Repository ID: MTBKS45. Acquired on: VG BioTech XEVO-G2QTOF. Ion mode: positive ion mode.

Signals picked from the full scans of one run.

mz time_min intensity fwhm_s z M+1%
387.147 4.33 3.5e2 1 - -
231.064 4.33 6.8e2 2 - -
518.145 4.33 5.0e2 1 - -
680.165 4.33 3.4e2 1 - -
229.975 4.34 8.0e2 5 - -
734.082 4.34 4.0e2 1 - -
380.047 4.34 3.6e2 1 - -
364.071 4.34 3.7e2 1 - -
350.007 4.34 4.8e2 1 - -
231.976 4.34 5.0e2 3 - -
545.124 4.34 4.1e2 1 - -
518.139 4.35 5.4e2 2 - -
326.056 4.35 3.7e2 1 - -
223.059 4.35 3.3e2 2 - -
209.066 4.35 5.8e2 1 - -
209.048 4.35 4.7e2 1 - -
395.006 4.35 4.9e2 2 - -
171.994 4.35 3.8e2 1 - -
96.963 4.35 3.8e2 1 - -
545.134 4.36 4.4e2 2 - -
342.087 4.36 3.7e2 1 - -
384.114 4.36 3.5e2 1 1 40
207.140 4.36 4.1e2 1 - -
518.131 4.36 5.9e2 1 - -
335.063 4.36 4.7e2 0 - -
154.989 4.36 4.2e2 2 - -
305.152 4.37 3.6e2 2 - -
379.037 4.37 3.5e2 1 - -
231.974 4.37 3.3e2 1 - -
154.992 4.37 4.7e2 2 - -
358.120 4.38 3.9e2 1 - -
171.990 4.38 4.3e2 1 - -
207.138 4.38 6.4e2 3 - -
169.978 4.38 5.1e2 2 - -
207.141 4.38 4.9e2 1 - -
335.058 4.38 4.9e2 1 - -
514.102 4.38 4.6e2 1 - -
545.128 4.38 3.4e2 3 1 34
158.004 4.38 6.0e2 4 - -
89.507 4.38 5.7e2 1 - -
207.034 4.39 3.4e2 1 - -
649.132 4.39 6.6e2 2 - -
435.026 4.39 3.5e2 1 - -
177.057 4.39 3.6e2 1 - -
171.996 4.39 4.0e2 1 - -
649.122 4.40 6.5e2 1 - -
514.110 4.40 3.5e2 1 - -
513.103 4.40 5.8e2 1 - -
159.964 4.41 3.5e2 2 - -
182.985 4.41 6.5e2 6 - -
171.993 4.41 4.7e2 1 - -
199.987 4.41 5.2e2 1 - -
229.971 4.41 3.4e2 1 - -
217.107 4.42 3.7e2 1 - -
513.107 4.42 5.4e2 1 - -
355.120 4.42 5.4e2 2 - -
517.134 4.42 8.3e2 2 - -
224.070 4.42 5.5e2 2 - -
225.074 4.42 7.7e2 2 - -
224.066 4.43 6.8e2 2 - -
154.990 4.43 4.6e2 3 - -
159.966 4.43 3.6e2 1 - -
513.103 4.44 4.7e2 2 - -
171.993 4.44 4.0e2 1 - -
331.115 4.45 4.5e2 1 - -
383.115 4.45 5.5e2 1 - -
182.082 4.46 7.5e2 2 - -
171.994 4.47 5.2e2 3 - -
335.062 4.47 6.1e2 2 - -
317.053 4.47 3.8e2 1 - -
635.268 4.47 3.5e2 1 - -
113.964 4.47 5.3e2 3 - -
513.103 4.47 3.9e2 1 - -
158.002 4.48 4.6e2 2 - -
137.988 4.48 3.9e2 1 - -
96.961 4.48 3.9e2 4 - -
171.149 4.48 4.4e2 2 - -
512.203 4.48 6.0e2 1 1 20
325.058 4.49 3.5e2 2 - -
152.069 4.49 3.3e2 1 - -
635.275 4.49 4.9e2 1 - -
208.068 4.49 4.9e2 3 - -
98.513 4.49 4.0e2 2 - -
159.961 4.49 3.4e2 2 - -
90.508 4.49 3.6e2 2 - -
517.133 4.50 5.0e2 2 - -
182.983 4.50 5.1e2 1 - -
325.054 4.50 3.5e2 1 - -
199.989 4.50 4.4e2 2 - -
648.135 4.50 7.2e2 2 - -
137.990 4.50 3.8e2 1 - -
331.117 4.50 4.2e2 1 - -
182.082 4.50 3.5e2 1 - -
209.153 4.51 5.1e2 3 - -
209.157 4.51 5.4e2 1 - -
339.077 4.51 4.1e2 1 - -
137.988 4.51 3.7e2 1 - -
98.512 4.51 3.6e2 1 - -
339.067 4.52 3.4e2 1 - -
171.996 4.53 4.5e2 0 - -
648.129 4.53 8.0e2 2 - -
128.953 4.53 5.4e2 1 - -
325.056 4.53 4.1e2 0 - -
90.506 4.54 3.4e2 1 - -
158.004 4.54 5.0e2 3 - -
517.131 4.54 3.4e2 1 - -
339.076 4.54 3.3e2 2 - -
111.522 4.55 3.5e2 1 - -
96.961 4.55 4.2e2 3 - -
137.989 4.55 3.9e2 1 - -
89.506 4.57 6.9e2 1 - -
339.072 4.57 4.6e2 4 - -
207.139 4.58 3.4e2 1 - -
154.991 4.58 5.1e2 2 - -
487.124 4.59 6.8e2 2 1 33
159.965 4.59 3.6e2 2 - -
208.070 4.59 4.6e2 3 - -
208.066 4.60 3.9e2 1 - -
189.129 4.60 3.6e2 1 - -
184.986 4.60 4.9e2 2 - -
487.133 4.60 3.3e2 1 - -
340.076 4.61 6.1e2 0 - -
171.994 4.61 5.3e2 2 - -
339.068 4.61 4.8e2 1 - -
89.507 4.61 6.5e2 2 - -
781.324 4.61 3.8e2 1 - -
797.325 4.62 3.6e2 3 - -
133.103 4.62 3.5e2 2 - -
191.144 4.62 7.6e2 2 - -
335.062 4.63 6.3e2 1 - -
127.040 4.63 5.5e2 2 - -
197.118 4.63 4.5e2 2 - -
154.990 4.63 4.5e2 2 - -
388.168 4.63 4.2e2 1 - -
231.051 4.64 4.7e2 3 - -
171.149 4.64 4.6e2 2 - -
199.990 4.65 4.7e2 1 - -
575.178 4.66 5.3e2 0 - -
149.047 4.66 3.3e2 1 - -
90.508 4.66 3.6e2 0 - -
576.183 4.67 3.4e2 2 - -
154.990 4.67 5.0e2 1 - -
137.989 4.67 3.3e2 4 - -
156.966 4.67 3.5e2 2 - -
466.101 4.68 4.0e2 1 - -
127.039 4.68 3.5e2 1 - -
182.986 4.68 7.8e2 4 - -
113.964 4.71 4.3e2 2 - -
575.186 4.71 4.3e2 2 - -
154.992 4.71 3.9e2 2 - -
171.150 4.71 3.7e2 3 - -
169.980 4.71 5.1e2 1 - -
207.139 4.71 3.7e2 2 - -
111.523 4.72 3.5e2 1 - -
113.965 4.73 5.3e2 4 - -
96.962 4.73 4.1e2 4 - -
90.509 4.73 3.7e2 1 - -
175.150 4.73 7.1e2 2 - -
648.127 4.73 4.3e2 1 - -
340.078 4.73 3.5e2 2 - -
171.146 4.74 3.6e2 1 - -
465.097 4.74 4.0e2 1 - -
184.986 4.74 3.9e2 2 - -
111.524 4.74 3.3e2 1 - -
175.147 4.75 4.8e2 2 - -
159.964 4.75 4.8e2 2 - -
130.010 4.75 3.4e2 2 - -
146.060 4.76 8.0e2 2 - -
158.002 4.77 5.4e2 3 - -
340.075 4.77 3.6e2 1 - -
158.005 4.77 3.5e2 1 - -
113.964 4.78 5.7e2 1 - -
90.508 4.78 4.0e2 1 - -
182.082 4.79 5.6e2 2 - -
98.513 4.79 3.7e2 1 - -
159.966 4.80 4.0e2 3 - -
141.957 4.81 8.1e2 1 - -
457.206 4.81 4.3e2 2 - -
171.148 4.82 3.8e2 2 - -
184.985 4.82 3.7e2 3 - -
89.507 4.82 6.9e2 3 - -
616.257 4.82 3.5e2 1 - -
156.966 4.83 4.6e2 0 - -
285.117 4.83 3.5e2 1 - -
113.964 4.83 5.2e2 3 - -
110.521 4.83 4.1e2 0 - -
169.978 4.84 6.1e2 5 - -
209.154 4.84 5.0e2 2 - -
137.988 4.84 3.8e2 1 - -
171.147 4.84 3.3e2 1 - -
154.991 4.84 4.7e2 2 - -
647.136 4.86 5.4e2 2 - -
90.506 4.87 3.5e2 1 - -
169.976 4.87 5.0e2 2 - -
159.964 4.87 4.0e2 5 - -
90.504 4.88 3.8e2 1 - -
171.149 4.90 3.7e2 1 - -
665.278 4.90 3.7e2 2 - -
482.228 4.91 8.1e2 2 - -
241.205 4.91 4.1e2 1 - -
124.076 4.91 4.0e2 1 - -
665.290 4.91 3.8e2 2 - -
527.227 4.91 4.3e2 1 - -
809.329 4.92 5.0e2 3 - -
156.967 4.92 4.5e2 2 - -
111.523 4.92 3.5e2 1 - -
638.247 4.92 3.5e2 1 - -
351.097 4.93 3.5e2 1 - -
615.173 4.93 3.3e2 1 - -
182.986 4.93 7.8e2 9 - -
592.179 4.93 5.4e2 3 1 44
647.125 4.93 5.6e2 2 - -
747.323 4.93 4.6e2 1 - -
592.189 4.93 3.6e2 1 - -
650.298 4.93 7.1e2 1 1 46
810.331 4.93 3.7e2 1 - -
139.990 4.94 4.0e2 1 - -
793.308 4.94 5.2e2 1 - -
159.965 4.95 3.9e2 0 - -
158.003 4.95 6.3e2 1 - -
111.985 4.95 4.2e2 2 - -
111.522 4.96 3.4e2 1 - -
241.206 4.96 4.6e2 1 - -
647.119 4.97 5.2e2 2 - -
110.522 4.97 4.6e2 1 - -
89.509 4.98 4.1e2 1 - -
137.987 4.98 3.6e2 1 - -
137.990 4.99 4.0e2 2 - -
369.114 4.99 8.2e2 1 - -
96.961 4.99 3.8e2 2 - -
154.991 4.99 4.8e2 6 - -
457.212 4.99 3.3e2 1 - -
111.522 5.00 4.0e2 1 - -
369.119 5.00 5.3e2 1 - -
158.003 5.00 4.5e2 2 - -
171.997 5.00 3.6e2 1 - -
647.129 5.00 4.9e2 2 - -
90.507 5.00 4.5e2 3 - -
139.988 5.01 3.6e2 1 - -
439.190 5.01 6.9e2 1 - -
573.263 5.01 5.2e2 2 - -
199.988 5.01 4.7e2 3 - -
113.966 5.01 5.4e2 1 - -
171.147 5.01 3.6e2 1 - -
137.989 5.02 3.9e2 2 - -
133.102 5.02 7.3e2 3 - -
229.143 5.02 4.7e2 1 - -
207.160 5.02 4.6e2 2 - -
110.522 5.02 3.4e2 3 - -
209.155 5.03 4.9e2 2 - -
647.115 5.03 5.4e2 1 - -
137.097 5.03 4.2e2 2 - -
113.962 5.03 3.7e2 1 - -
184.989 5.03 3.9e2 1 - -
421.183 5.04 4.6e2 2 - -
573.274 5.04 7.4e2 2 - -
457.207 5.04 5.9e2 3 - -
89.507 5.05 6.7e2 1 - -
184.987 5.05 4.7e2 1 - -
154.994 5.05 3.5e2 2 - -
207.159 5.06 3.4e2 1 - -
182.963 5.06 3.4e2 1 - -
171.995 5.07 5.5e2 1 - -
90.507 5.07 4.4e2 2 - -
156.967 5.07 3.3e2 3 - -
113.017 5.07 3.5e2 1 - -
199.989 5.08 4.9e2 1 - -
159.962 5.08 3.9e2 1 - -
110.521 5.08 3.5e2 1 - -
647.129 5.08 6.2e2 1 - -
154.989 5.08 4.1e2 1 - -
182.983 5.09 5.3e2 1 - -
327.591 5.10 4.3e2 1 - -
631.270 5.10 3.7e2 1 - -
497.207 5.10 3.4e2 1 - -
328.599 5.10 5.8e2 1 - -
453.218 5.10 4.0e2 2 - -
338.103 5.10 6.0e2 3 2 59
182.082 5.10 5.4e2 4 - -
645.733 5.10 5.2e2 2 - -
316.113 5.10 3.8e2 1 - -
253.573 5.10 3.6e2 1 - -
110.522 5.10 3.3e2 1 - -
1238.540 5.10 8.3e2 1 1 32
646.234 5.10 7.0e2 2 - -
617.261 5.10 7.0e2 3 - -
329.096 5.10 7.0e2 2 - -
337.601 5.10 4.1e2 2 - -
331.124 5.11 4.8e2 1 - -
122.061 5.11 4.6e2 3 - -
330.095 5.11 4.0e2 2 2 48
123.068 5.11 3.6e2 2 - -
636.260 5.11 3.5e2 1 - -
468.214 5.11 4.0e2 3 - -
301.138 5.11 6.9e2 2 - -
664.335 5.11 3.9e2 2 - -
718.192 5.11 3.6e2 1 1 67
633.253 5.11 3.3e2 2 - -
313.596 5.11 6.7e2 2 - -
301.640 5.11 5.2e2 2 - -
629.205 5.11 3.5e2 1 - -
651.260 5.11 3.3e2 2 - -
141.078 5.11 5.9e2 3 - -
453.224 5.11 4.2e2 1 - -
1239.560 5.11 3.7e2 2 - -
329.598 5.11 3.4e2 1 - -
301.131 5.11 6.6e2 1 - -
182.079 5.11 6.3e2 1 - -
207.066 5.11 5.9e2 4 - -
288.143 5.11 4.9e2 2 - -
124.076 5.12 5.4e2 3 - -
288.147 5.12 4.9e2 3 2 41
591.282 5.12 3.6e2 3 - -
450.201 5.12 3.4e2 2 - -
1238.525 5.12 5.6e2 2 - -
89.505 5.12 5.2e2 2 - -
313.592 5.12 4.6e2 2 - -
628.196 5.12 4.0e2 2 - -
675.199 5.12 3.9e2 1 - -
513.208 5.12 3.6e2 1 - -
313.116 5.12 6.2e2 3 - -
164.070 5.12 3.4e2 2 - -
316.104 5.12 5.9e2 1 - -
226.613 5.12 4.2e2 3 - -
315.604 5.13 6.1e2 1 - -
328.596 5.13 7.8e2 2 - -
327.595 5.13 3.6e2 1 - -
307.120 5.13 6.9e2 1 - -
165.090 5.13 3.4e2 1 - -
191.145 5.14 3.6e2 1 - -
329.099 5.14 5.3e2 1 - -
158.002 5.14 5.1e2 2 - -
171.148 5.15 3.8e2 2 - -
89.507 5.15 6.3e2 4 - -
636.281 5.15 3.4e2 6 - -
337.103 5.15 5.0e2 0 - -
130.007 5.16 3.3e2 2 - -
336.595 5.16 4.3e2 0 - -
182.986 5.16 8.3e2 2 - -
96.961 5.16 4.6e2 1 - -
184.987 5.16 4.5e2 6 - -
647.115 5.16 3.7e2 1 - -
171.152 5.16 5.2e2 1 - -
617.265 5.16 3.7e2 1 - -
159.963 5.17 3.9e2 1 - -
124.074 5.17 3.8e2 0 - -
355.119 5.17 8.5e2 2 - -
90.508 5.18 3.4e2 4 - -
620.249 5.18 3.6e2 1 - -
287.139 5.18 5.4e2 5 - -
171.147 5.18 4.0e2 2 - -
139.989 5.18 3.7e2 1 - -
647.136 5.19 4.8e2 1 - -
199.989 5.19 3.6e2 2 - -
575.297 5.19 3.3e2 1 - -
90.506 5.19 3.8e2 2 - -
337.107 5.19 7.1e2 4 - -
111.522 5.19 4.4e2 3 - -
191.145 5.20 5.7e2 3 - -
171.994 5.23 6.4e2 9 - -
137.989 5.23 4.1e2 3 - -
130.011 5.23 3.3e2 1 - -
647.116 5.24 4.1e2 1 - -
139.991 5.24 3.7e2 3 - -
171.148 5.25 3.7e2 3 - -
139.988 5.26 4.2e2 1 - -
90.510 5.26 3.4e2 1 - -
159.964 5.27 4.4e2 6 - -
647.129 5.27 5.9e2 2 - -
156.967 5.28 3.9e2 3 - -
111.986 5.28 3.8e2 1 - -
171.150 5.28 4.3e2 1 - -
169.978 5.28 7.3e2 8 - -
209.154 5.28 5.2e2 2 - -
139.989 5.28 3.6e2 2 - -
89.506 5.29 5.4e2 1 - -
807.341 5.29 4.3e2 1 1 21
543.207 5.29 7.7e2 1 - -
98.511 5.30 3.5e2 1 - -
207.065 5.30 6.5e2 2 - -
823.340 5.30 4.5e2 1 - -
199.989 5.30 5.5e2 6 - -
184.987 5.30 7.2e2 1 - -
156.965 5.31 3.6e2 1 - -
171.148 5.31 3.8e2 1 - -
619.273 5.31 3.7e2 1 - -
96.962 5.31 4.0e2 8 - -
110.521 5.32 3.8e2 2 - -
113.964 5.32 5.2e2 2 - -
130.007 5.32 3.5e2 1 - -
111.520 5.33 4.0e2 1 - -
159.963 5.33 3.4e2 2 - -
543.216 5.34 6.2e2 1 - -
154.990 5.34 5.4e2 2 - -
199.988 5.34 4.8e2 1 - -
158.003 5.34 5.7e2 8 - -
596.129 5.34 3.4e2 1 - -
90.505 5.35 3.9e2 3 - -
139.986 5.35 3.9e2 1 - -
335.061 5.35 4.0e2 2 - -
